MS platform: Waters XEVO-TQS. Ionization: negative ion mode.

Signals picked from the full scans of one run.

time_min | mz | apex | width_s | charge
3.87 | 60.610 | 4.7e6 | 14 | -
3.87 | 173.065 | 4.6e6 | 14 | -
3.87 | 173.257 | 3.6e6 | 22 | -
3.87 | 95.321 | 3.5e6 | 14 | -
3.87 | 95.385 | 3.4e6 | 12 | -
3.87 | 135.218 | 3.3e6 | 20 | -
3.87 | 132.849 | 3.3e6 | 37 | -
3.87 | 311.376 | 3.3e6 | 16 | -
3.87 | 132.529 | 3.1e6 | 22 | -
3.87 | 311.312 | 3.1e6 | 18 | -
3.87 | 61.379 | 3.0e6 | 16 | -
3.87 | 325.591 | 2.8e6 | 16 | -
3.87 | 133.169 | 2.5e6 | 37 | -
3.87 | 173.385 | 2.5e6 | 10 | -
3.87 | 311.184 | 2.4e6 | 63 | -
3.87 | 60.418 | 2.3e6 | 27 | -
3.87 | 134.386 | 2.3e6 | 31 | -
3.87 | 310.928 | 2.3e6 | 37 | -
3.87 | 310.672 | 2.2e6 | 31 | -
3.87 | 154.558 | 2.0e6 | 49 | -
3.87 | 204.250 | 1.7e6 | 16 | -
3.87 | 154.942 | 1.7e6 | 35 | -
3.87 | 212.895 | 1.6e6 | 33 | -
3.87 | 311.568 | 1.6e6 | 14 | -
3.87 | 136.755 | 1.6e6 | 14 | -
3.87 | 219.042 | 1.5e6 | 27 | -
3.87 | 208.156 | 1.4e6 | 27 | -
3.87 | 123.819 | 1.4e6 | 20 | -
3.87 | 215.072 | 1.2e6 | 20 | -
3.91 | 62.083 | 7.4e6 | 16 | -
3.91 | 94.873 | 6.1e6 | 14 | -
3.91 | 173.001 | 5.0e6 | 47 | -
3.91 | 95.257 | 4.6e6 | 14 | -
3.91 | 324.759 | 4.0e6 | 14 | -
3.91 | 311.120 | 2.9e6 | 84 | -
3.91 | 325.527 | 2.8e6 | 18 | -
3.91 | 146.937 | 2.6e6 | 33 | -
3.91 | 154.878 | 2.4e6 | 35 | -
3.91 | 154.622 | 2.2e6 | 14 | -
3.91 | 169.222 | 2.1e6 | 33 | -
3.91 | 137.075 | 2.0e6 | 22 | -
3.91 | 154.750 | 1.8e6 | 16 | -
3.91 | 294.536 | 1.7e6 | 18 | -
3.91 | 327.448 | 1.4e6 | 14 | -
3.91 | 146.425 | 1.2e6 | 20 | -
3.94 | 60.738 | 7.0e6 | 16 | -
3.94 | 95.193 | 6.4e6 | 16 | -
3.94 | 94.937 | 6.2e6 | 45 | -
3.94 | 136.371 | 5.6e6 | 16 | -
3.94 | 172.680 | 3.6e6 | 49 | -
3.94 | 339.165 | 3.0e6 | 24 | -
3.94 | 135.282 | 2.8e6 | 18 | -
3.94 | 314.322 | 2.2e6 | 10 | -
3.94 | 155.070 | 2.0e6 | 31 | -
3.94 | 136.563 | 1.9e6 | 35 | -
3.94 | 169.351 | 1.7e6 | 16 | -
3.94 | 173.449 | 1.6e6 | 14 | -
3.94 | 235.179 | 1.6e6 | 12 | -
3.94 | 194.581 | 1.3e6 | 16 | -
3.94 | 168.582 | 1.1e6 | 14 | -
3.98 | 135.090 | 3.3e6 | 18 | -
3.98 | 147.194 | 2.9e6 | 43 | -
3.98 | 155.006 | 2.5e6 | 31 | -
3.98 | 203.354 | 2.2e6 | 14 | -
3.98 | 154.686 | 2.1e6 | 51 | -
3.98 | 172.424 | 2.1e6 | 35 | -
3.98 | 146.681 | 1.9e6 | 71 | -
3.98 | 136.627 | 1.9e6 | 20 | -
3.98 | 146.489 | 1.8e6 | 31 | -
3.98 | 339.229 | 1.5e6 | 29 | -
3.98 | 219.426 | 1.2e6 | 10 | -
4.01 | 219.234 | 2.4e6 | 24 | -
4.01 | 219.362 | 1.9e6 | 33 | -
4.01 | 194.773 | 1.8e6 | 18 | -
4.01 | 207.900 | 1.5e6 | 10 | -
4.01 | 212.703 | 1.3e6 | 8 | -
4.04 | 154.814 | 1.7e6 | 53 | -
4.04 | 96.602 | 1.4e6 | 18 | -
4.08 | 207.516 | 1.9e6 | 10 | -
4.08 | 94.425 | 1.8e6 | 47 | -
4.11 | 146.617 | 2.6e6 | 35 | -
4.15 | 195.093 | 1.8e6 | 16 | -
4.15 | 255.285 | 1.8e6 | 18 | -
4.15 | 218.722 | 1.7e6 | 24 | -
4.18 | 255.029 | 1.6e6 | 14 | -
4.18 | 255.221 | 1.4e6 | 8 | -
4.21 | 172.616 | 3.7e6 | 20 | -
4.21 | 313.874 | 1.7e6 | 22 | -
4.25 | 297.418 | 3.1e6 | 20 | -
4.25 | 283.203 | 1.4e6 | 20 | -
4.25 | 235.179 | 9.8e5 | 12 | -
4.28 | 296.906 | 9.1e6 | 6 | -
4.28 | 296.329 | 8.0e6 | 12 | -
4.28 | 296.649 | 8.0e6 | 8 | -
4.28 | 296.585 | 8.0e6 | 6 | -
4.28 | 296.970 | 7.7e6 | 8 | -
4.28 | 296.713 | 6.8e6 | 8 | -
4.28 | 296.777 | 6.4e6 | 8 | -
4.28 | 296.841 | 6.0e6 | 8 | -
4.28 | 296.457 | 5.9e6 | 14 | -
4.28 | 296.521 | 5.3e6 | 6 | -
4.28 | 297.034 | 5.3e6 | 8 | -
4.28 | 296.137 | 4.7e6 | 16 | -
4.28 | 297.098 | 4.6e6 | 8 | -
4.28 | 296.201 | 4.5e6 | 14 | -
4.28 | 297.354 | 4.5e6 | 10 | -
4.28 | 296.265 | 4.2e6 | 8 | -
4.28 | 297.162 | 3.3e6 | 14 | -
4.28 | 297.226 | 3.1e6 | 16 | -
4.28 | 594.430 | 3.1e6 | 8 | -
4.28 | 297.482 | 3.1e6 | 12 | -
4.28 | 297.290 | 3.0e6 | 55 | -
4.28 | 594.302 | 2.6e6 | 10 | -
4.28 | 593.918 | 2.6e6 | 16 | -
4.28 | 297.546 | 2.1e6 | 12 | -
4.28 | 297.610 | 1.7e6 | 18 | -
4.28 | 297.674 | 1.6e6 | 47 | -
4.28 | 294.921 | 1.4e6 | 18 | -
4.28 | 236.203 | 1.2e6 | 16 | -
4.28 | 223.461 | 1.2e6 | 10 | -
4.28 | 334.555 | 9.3e5 | 14 | -
4.32 | 194.837 | 2.4e6 | 14 | -
4.32 | 116.903 | 1.9e6 | 27 | -
4.32 | 255.157 | 1.8e6 | 39 | -
4.32 | 219.298 | 1.7e6 | 37 | -
4.32 | 218.914 | 1.5e6 | 37 | -
4.32 | 173.385 | 1.4e6 | 16 | -
4.35 | 194.645 | 1.4e6 | 24 | -
4.35 | 313.938 | 1.3e6 | 29 | -
4.38 | 136.883 | 1.1e6 | 16 | -
4.42 | 95.321 | 2.2e6 | 29 | -
4.45 | 61.315 | 2.5e6 | 43 | -
4.45 | 324.695 | 2.4e6 | 29 | -
4.49 | 283.139 | 1.7e6 | 20 | -
4.49 | 155.070 | 1.6e6 | 14 | -
4.49 | 325.719 | 1.4e6 | 27 | -
4.49 | 194.901 | 1.3e6 | 39 | -
4.52 | 362.919 | 2.3e6 | 8 | -
4.52 | 282.947 | 1.4e6 | 14 | -
4.52 | 137.011 | 1.3e6 | 22 | -
4.52 | 213.087 | 1.3e6 | 18 | -
4.52 | 116.967 | 1.3e6 | 12 | -
4.55 | 136.947 | 3.0e6 | 22 | -
4.55 | 582.010 | 1.9e6 | 14 | -
4.59 | 136.691 | 2.3e6 | 16 | -
4.59 | 212.831 | 1.6e6 | 35 | -
4.59 | 234.346 | 1.3e6 | 29 | -
4.62 | 517.092 | 5.4e6 | 10 | -
4.62 | 206.235 | 2.5e6 | 20 | -
4.62 | 212.895 | 2.2e6 | 27 | -
4.62 | 582.074 | 2.0e6 | 14 | -
4.62 | 582.394 | 1.7e6 | 8 | -
4.62 | 582.522 | 1.6e6 | 10 | -
4.62 | 223.845 | 1.5e6 | 14 | -
4.66 | 515.940 | 3.3e7 | 10 | -
4.66 | 516.132 | 2.9e7 | 10 | -
4.66 | 516.452 | 2.8e7 | 8 | -
4.66 | 516.068 | 2.8e7 | 10 | -
4.66 | 516.196 | 2.8e7 | 10 | -
4.66 | 516.260 | 2.7e7 | 12 | -
4.66 | 516.004 | 2.7e7 | 10 | -
4.66 | 516.324 | 2.4e7 | 10 | -
4.66 | 516.580 | 2.3e7 | 10 | -
4.66 | 516.388 | 2.2e7 | 10 | -
4.66 | 516.516 | 1.9e7 | 10 | -
4.66 | 513.571 | 1.8e7 | 8 | -
4.66 | 516.644 | 1.5e7 | 10 | -
4.66 | 516.708 | 1.3e7 | 10 | -
4.66 | 516.836 | 1.1e7 | 14 | -
4.66 | 516.900 | 1.0e7 | 12 | -
4.66 | 517.028 | 9.1e6 | 8 | -
4.66 | 516.772 | 8.6e6 | 12 | -
4.66 | 517.348 | 8.1e6 | 6 | -
4.66 | 516.964 | 7.7e6 | 10 | -
4.66 | 517.476 | 7.0e6 | 6 | -
4.66 | 517.284 | 6.9e6 | 6 | -
4.66 | 517.412 | 6.1e6 | 10 | -
4.66 | 517.604 | 5.4e6 | 8 | -
4.66 | 598.912 | 5.4e6 | 12 | -
4.66 | 517.220 | 5.1e6 | 14 | -
4.66 | 517.156 | 5.0e6 | 12 | -
4.66 | 599.040 | 4.3e6 | 8 | -
4.66 | 517.540 | 4.1e6 | 12 | -
4.66 | 598.976 | 4.1e6 | 6 | -
4.66 | 517.668 | 3.8e6 | 8 | -
4.66 | 598.848 | 3.7e6 | 8 | -
4.66 | 599.232 | 3.7e6 | 10 | -
4.66 | 536.299 | 3.5e6 | 8 | -
4.66 | 599.168 | 3.4e6 | 14 | -
4.66 | 599.616 | 2.9e6 | 14 | -
4.66 | 599.424 | 2.8e6 | 22 | -
4.66 | 598.784 | 2.7e6 | 14 | -
4.66 | 536.171 | 2.6e6 | 10 | -
4.66 | 517.924 | 2.5e6 | 12 | -
4.66 | 599.296 | 2.4e6 | 20 | -
4.66 | 599.808 | 2.4e6 | 8 | -
4.66 | 582.138 | 2.4e6 | 12 | -
4.66 | 536.107 | 2.3e6 | 10 | -
4.66 | 159.873 | 2.1e6 | 14 | -
4.66 | 599.552 | 2.0e6 | 14 | -
4.66 | 581.946 | 1.8e6 | 18 | -
4.66 | 132.401 | 1.4e6 | 20 | -
4.69 | 311.312 | 1.8e6 | 18 | -
4.69 | 295.561 | 1.5e6 | 18 | -
4.69 | 338.845 | 1.2e6 | 12 | -
4.72 | 295.305 | 2.2e6 | 14 | -
4.72 | 212.575 | 1.8e6 | 35 | -
4.72 | 310.672 | 1.8e6 | 16 | -
4.76 | 513.059 | 1.5e7 | 12 | -
4.76 | 513.379 | 1.2e7 | 12 | -
4.76 | 232.809 | 4.0e6 | 22 | -
4.76 | 311.248 | 3.3e6 | 29 | -
4.76 | 232.297 | 2.1e6 | 53 | -
4.76 | 314.002 | 1.9e6 | 51 | -
4.79 | 512.546 | 2.8e7 | 10 | -
4.79 | 511.842 | 2.4e7 | 10 | -
4.79 | 512.674 | 2.1e7 | 12 | -
4.79 | 512.866 | 1.7e7 | 10 | -
4.79 | 512.995 | 1.4e7 | 12 | -
4.79 | 512.930 | 1.3e7 | 12 | -
4.79 | 511.650 | 1.1e7 | 12 | -
4.79 | 513.187 | 1.1e7 | 12 | -
4.79 | 293.192 | 1.0e7 | 12 | -
4.79 | 292.936 | 9.9e6 | 12 | -
4.79 | 513.443 | 9.3e6 | 12 | -
4.79 | 293.000 | 9.2e6 | 8 | -
4.79 | 293.064 | 9.2e6 | 14 | -
4.79 | 513.315 | 8.7e6 | 12 | -
4.79 | 292.872 | 8.0e6 | 8 | -
4.79 | 292.744 | 7.8e6 | 10 | -
4.79 | 293.384 | 7.5e6 | 6 | -
4.79 | 293.320 | 7.5e6 | 6 | -
4.79 | 293.576 | 7.2e6 | 6 | -
4.79 | 292.808 | 7.2e6 | 8 | -
4.79 | 293.256 | 7.0e6 | 8 | -
4.79 | 293.512 | 6.5e6 | 6 | -
4.79 | 292.680 | 5.6e6 | 10 | -
4.79 | 235.819 | 4.5e6 | 14 | -
4.79 | 235.883 | 4.3e6 | 10 | -
4.79 | 293.448 | 4.0e6 | 8 | -
4.79 | 292.615 | 3.7e6 | 27 | -
4.79 | 235.691 | 3.6e6 | 20 | -
4.79 | 236.075 | 3.5e6 | 18 | -
4.79 | 236.203 | 3.5e6 | 18 | -
4.79 | 221.540 | 3.2e6 | 20 | -
4.79 | 236.139 | 3.2e6 | 18 | -
4.79 | 236.459 | 3.0e6 | 16 | -
4.79 | 221.347 | 2.9e6 | 14 | -
4.79 | 207.964 | 2.6e6 | 53 | -
4.79 | 235.755 | 2.2e6 | 16 | -
4.79 | 62.339 | 2.1e6 | 20 | -
4.79 | 159.681 | 1.6e6 | 29 | -
4.79 | 223.268 | 1.5e6 | 12 | -
4.83 | 512.290 | 3.3e7 | 12 | -
4.83 | 512.418 | 3.2e7 | 12 | -
4.83 | 511.970 | 3.2e7 | 12 | -
4.83 | 512.226 | 3.1e7 | 12 | -
4.83 | 512.354 | 3.1e7 | 12 | -
4.83 | 512.482 | 2.9e7 | 10 | -
4.83 | 512.610 | 2.9e7 | 12 | -
4.83 | 511.906 | 2.8e7 | 10 | -
4.83 | 511.778 | 2.3e7 | 12 | -
4.83 | 511.714 | 1.8e7 | 12 | -
4.83 | 512.738 | 1.7e7 | 12 | -
4.83 | 512.802 | 1.6e7 | 12 | -
4.83 | 513.251 | 1.1e7 | 14 | -
4.83 | 513.507 | 7.9e6 | 16 | -
4.83 | 208.156 | 2.7e6 | 16 | -
4.83 | 282.819 | 2.2e6 | 12 | -
4.83 | 207.644 | 2.1e6 | 69 | -
4.83 | 278.913 | 2.0e6 | 20 | -
4.83 | 296.329 | 1.8e6 | 16 | -
4.83 | 296.649 | 1.6e6 | 16 | -
4.86 | 513.122 | 1.2e7 | 14 | -
4.86 | 172.552 | 3.1e6 | 16 | -
4.86 | 230.824 | 2.6e6 | 22 | -
4.86 | 136.755 | 2.4e6 | 27 | -
4.86 | 136.563 | 2.2e6 | 18 | -
4.86 | 230.888 | 2.2e6 | 35 | -
4.86 | 236.780 | 2.1e6 | 29 | -
4.86 | 294.921 | 2.0e6 | 14 | -
4.86 | 334.875 | 2.0e6 | 14 | -
4.86 | 295.689 | 1.8e6 | 12 | -
4.86 | 283.395 | 1.7e6 | 18 | -
4.89 | 208.028 | 2.7e6 | 43 | -
4.89 | 208.092 | 2.3e6 | 22 | -
4.89 | 207.324 | 2.1e6 | 27 | -
4.89 | 231.081 | 2.1e6 | 31 | -
4.89 | 234.282 | 2.0e6 | 14 | -
4.89 | 189.906 | 1.9e6 | 16 | -
4.93 | 295.369 | 2.7e6 | 10 | -
4.93 | 311.120 | 2.2e6 | 18 | -
4.93 | 221.732 | 1.9e6 | 10 | -
4.96 | 146.937 | 2.9e6 | 14 | -
4.96 | 310.736 | 2.3e6 | 75 | -
4.96 | 313.681 | 1.8e6 | 24 | -
5.00 | 204.186 | 4.4e6 | 31 | -
5.00 | 310.928 | 3.1e6 | 29 | -
5.00 | 207.580 | 3.0e6 | 69 | -
5.00 | 294.600 | 2.5e6 | 10 | -
5.00 | 189.842 | 2.3e6 | 22 | -
5.00 | 283.267 | 2.2e6 | 18 | -
5.00 | 231.017 | 2.1e6 | 33 | -
5.00 | 214.688 | 2.0e6 | 18 | -
5.00 | 219.106 | 1.5e6 | 18 | -
5.03 | 498.205 | 2.2e7 | 8 | -
5.03 | 498.077 | 1.9e7 | 16 | -
5.03 | 498.141 | 1.8e7 | 8 | -
5.03 | 498.333 | 1.6e7 | 12 | -
5.03 | 498.269 | 1.5e7 | 8 | -
5.03 | 498.461 | 1.5e7 | 8 | -
5.03 | 498.653 | 1.3e7 | 12 | -
5.03 | 498.589 | 1.3e7 | 20 | -
5.03 | 497.821 | 1.3e7 | 14 | -
5.03 | 498.845 | 8.1e6 | 12 | -
5.03 | 499.422 | 5.6e6 | 14 | -
5.03 | 136.691 | 3.3e6 | 20 | -
5.03 | 283.331 | 2.8e6 | 16 | -
5.03 | 324.695 | 2.7e6 | 20 | -
5.03 | 189.970 | 1.7e6 | 35 | -
5.06 | 497.757 | 9.8e6 | 16 | -
5.06 | 498.781 | 9.8e6 | 8 | -
5.06 | 497.693 | 7.3e6 | 14 | -
5.06 | 234.731 | 4.5e6 | 27 | -
5.06 | 496.412 | 3.8e6 | 16 | -
5.06 | 496.669 | 3.7e6 | 20 | -
5.06 | 497.629 | 3.7e6 | 16 | -
5.06 | 495.964 | 3.5e6 | 24 | -
5.06 | 137.204 | 2.5e6 | 29 | -
5.06 | 313.105 | 2.3e6 | 16 | -
5.06 | 123.563 | 2.1e6 | 20 | -
5.06 | 296.393 | 2.0e6 | 27 | -
5.10 | 513.571 | 3.0e7 | 8 | -
5.10 | 517.028 | 1.2e7 | 10 | -
5.10 | 135.026 | 6.5e6 | 10 | -
5.10 | 133.233 | 3.3e6 | 33 | -
5.10 | 60.546 | 2.5e6 | 27 | -
5.10 | 230.760 | 2.4e6 | 24 | -
5.10 | 213.151 | 1.9e6 | 31 | -
5.13 | 160.129 | 1.7e6 | 47 | -
5.13 | 283.011 | 1.6e6 | 41 | -
5.17 | 496.348 | 4.5e6 | 22 | -
5.17 | 496.477 | 3.1e6 | 20 | -
5.17 | 496.605 | 2.8e6 | 24 | -
5.17 | 277.312 | 2.2e6 | 10 | -
5.20 | 835.398 | 3.9e6 | 45 | -
5.20 | 325.079 | 3.4e6 | 20 | -
5.20 | 172.552 | 2.7e6 | 12 | -
5.20 | 235.179 | 2.5e6 | 47 | -
5.20 | 146.745 | 2.1e6 | 16 | -
5.23 | 833.990 | 4.5e6 | 49 | -
5.23 | 495.900 | 4.2e6 | 18 | -
5.23 | 276.928 | 3.7e6 | 10 | -
5.23 | 496.028 | 3.4e6 | 35 | -
5.23 | 276.800 | 3.0e6 | 20 | -
5.23 | 224.677 | 2.9e6 | 29 | -
5.23 | 835.526 | 2.7e6 | 33 | -
5.23 | 835.975 | 2.6e6 | 10 | -
5.23 | 276.864 | 2.5e6 | 12 | -
5.23 | 172.616 | 2.4e6 | 16 | -
5.23 | 312.977 | 2.3e6 | 37 | -
5.23 | 810.047 | 2.2e6 | 20 | -
5.23 | 295.113 | 2.1e6 | 27 | -
5.23 | 312.849 | 2.0e6 | 33 | -
5.23 | 810.687 | 1.8e6 | 14 | -
5.23 | 224.229 | 1.7e6 | 18 | -
5.23 | 207.452 | 1.4e6 | 8 | -
5.27 | 834.438 | 5.0e6 | 37 | -
5.27 | 203.610 | 4.9e6 | 59 | -
5.27 | 834.566 | 4.4e6 | 67 | -
5.27 | 277.184 | 3.9e6 | 12 | -
5.27 | 834.054 | 3.3e6 | 65 | -
5.27 | 173.257 | 3.2e6 | 12 | -
5.27 | 496.092 | 3.1e6 | 24 | -
5.27 | 296.649 | 2.8e6 | 18 | -
5.27 | 94.489 | 2.6e6 | 24 | -
5.27 | 223.333 | 2.6e6 | 31 | -
5.27 | 310.672 | 2.3e6 | 18 | -
5.27 | 276.736 | 2.3e6 | 14 | -
5.27 | 215.136 | 2.3e6 | 20 | -
5.27 | 147.001 | 2.2e6 | 10 | -
5.27 | 810.303 | 1.7e6 | 10 | -
5.27 | 224.933 | 1.6e6 | 18 | -
5.27 | 295.497 | 1.4e6 | 24 | -
5.30 | 205.339 | 4.2e6 | 27 | -
5.30 | 212.639 | 2.6e6 | 14 | -
5.30 | 225.125 | 2.3e6 | 14 | -
5.30 | 214.880 | 2.0e6 | 8 | -
5.30 | 224.485 | 2.0e6 | 12 | -
5.34 | 834.310 | 5.0e6 | 41 | -
5.34 | 203.994 | 4.6e6 | 22 | -
5.34 | 835.590 | 3.2e6 | 35 | -
5.34 | 310.992 | 2.5e6 | 41 | -
5.34 | 313.425 | 2.3e6 | 27 | -
5.34 | 125.676 | 2.0e6 | 14 | -
5.37 | 221.475 | 2.6e6 | 73 | -
5.37 | 297.738 | 2.3e6 | 12 | -
5.37 | 225.446 | 2.2e6 | 20 | -
5.37 | 298.058 | 1.8e6 | 20 | -
5.40 | 498.781 | 8.4e6 | 8 | -
